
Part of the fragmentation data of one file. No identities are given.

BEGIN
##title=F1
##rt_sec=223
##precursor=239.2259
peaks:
239.225:1000
END

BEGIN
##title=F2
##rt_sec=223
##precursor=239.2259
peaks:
102.126:1000
103.132:120
119.086:26
133.092:25
143.087:84
149.126:126
162.833:21
183.883:44
220.928:29
223.101:23
223.917:76
END

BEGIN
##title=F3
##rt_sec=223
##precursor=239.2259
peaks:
102.127:1000
105.070:284
112.116:71
125.090:120
126.040:376
131.101:152
134.106:182
159.110:193
163.151:501
169.101:607
171.039:76
198.904:316
224.084:137
END

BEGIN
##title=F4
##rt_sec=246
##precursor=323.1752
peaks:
123.096:158
134.097:104
139.049:254
146.096:132
196.074:277
219.106:81
225.129:142
233.108:162
234.090:232
234.133:35
235.133:42
235.992:34
236.138:39
251.142:209
263.156:78
279.184:143
280.189:67
281.176:68
305.163:1000
306.169:263
308.175:147
323.176:61
END

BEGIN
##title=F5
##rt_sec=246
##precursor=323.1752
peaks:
112.073:176
120.086:118
121.078:188
123.098:354
128.836:66
134.097:846
144.077:301
146.091:181
168.139:100
172.837:140
184.096:130
194.104:118
198.129:141
206.096:58
208.044:66
208.116:66
222.103:76
223.282:76
251.148:138
261.007:199
263.167:152
280.189:146
305.161:1000
306.162:200
307.069:159
323.178:737
END

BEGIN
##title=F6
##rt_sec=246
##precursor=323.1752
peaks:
323.175:1000
END

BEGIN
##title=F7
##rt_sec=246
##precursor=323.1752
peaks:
103.053:220
117.052:130
119.074:102
123.100:258
130.063:266
135.104:155
136.071:120
144.082:416
152.055:98
156.084:199
168.080:91
170.099:310
172.086:113
184.114:201
196.107:134
197.104:183
207.092:134
220.108:51
221.105:166
221.136:56
225.137:267
233.097:113
233.128:62
246.122:56
252.163:196
253.165:266
263.154:108
264.160:155
277.150:79
279.191:411
293.293:61
305.165:1000
306.125:90
306.166:392
308.165:60
323.172:444
END

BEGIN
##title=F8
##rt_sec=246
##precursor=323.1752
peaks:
109.073:156
121.100:60
129.062:177
130.078:92
135.173:143
136.113:487
144.077:356
148.111:266
152.906:331
154.106:84
156.076:136
163.177:84
168.081:408
180.080:229
196.071:351
197.116:248
198.109:205
203.859:223
233.093:295
234.123:100
235.127:68
249.133:219
250.144:423
262.167:295
263.920:223
265.924:233
279.184:62
290.242:66
305.173:776
306.169:102
307.173:265
323.172:1000
END

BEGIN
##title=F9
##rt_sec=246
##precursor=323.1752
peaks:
108.077:162
110.096:338
122.092:356
129.065:213
132.077:458
133.121:92
134.092:637
135.097:211
136.930:615
141.069:147
143.082:222
144.076:442
156.076:351
170.093:320
174.093:385
188.070:192
190.874:472
194.094:600
196.113:129
197.104:101
208.116:142
219.099:219
221.103:280
232.105:109
256.133:239
262.118:156
263.154:666
279.187:401
281.168:360
305.166:1000
306.162:350
323.179:726
END

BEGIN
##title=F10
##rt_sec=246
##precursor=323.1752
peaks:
122.084:49
123.101:75
144.078:192
156.079:229
170.100:34
196.118:136
208.112:232
209.116:82
211.981:30
219.108:43
219.995:40
225.137:312
225.189:46
262.109:28
275.150:136
277.165:34
278.176:199
280.177:58
305.165:1000
306.162:67
307.164:42
309.155:96
323.173:369
END

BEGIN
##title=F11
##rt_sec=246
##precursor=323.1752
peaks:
124.043:155
131.069:382
137.051:349
146.059:173
146.095:65
147.101:335
158.094:109
170.049:66
180.076:134
183.094:61
195.106:165
202.095:316
208.092:208
220.111:270
223.107:119
234.083:55
264.130:302
267.185:269
267.877:49
270.922:232
303.133:74
305.167:1000
306.162:204
307.229:64
308.064:88
309.183:90
323.177:533
END

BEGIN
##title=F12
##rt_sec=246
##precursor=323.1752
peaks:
122.093:426
132.079:164
184.069:208
196.064:204
202.040:101
206.081:71
208.113:196
219.092:166
223.054:71
225.138:189
236.155:80
251.151:132
253.158:154
254.109:82
259.122:137
263.154:295
266.110:112
279.179:1000
280.183:145
281.166:126
295.925:56
305.158:871
305.796:115
306.158:150
307.094:74
312.984:94
END
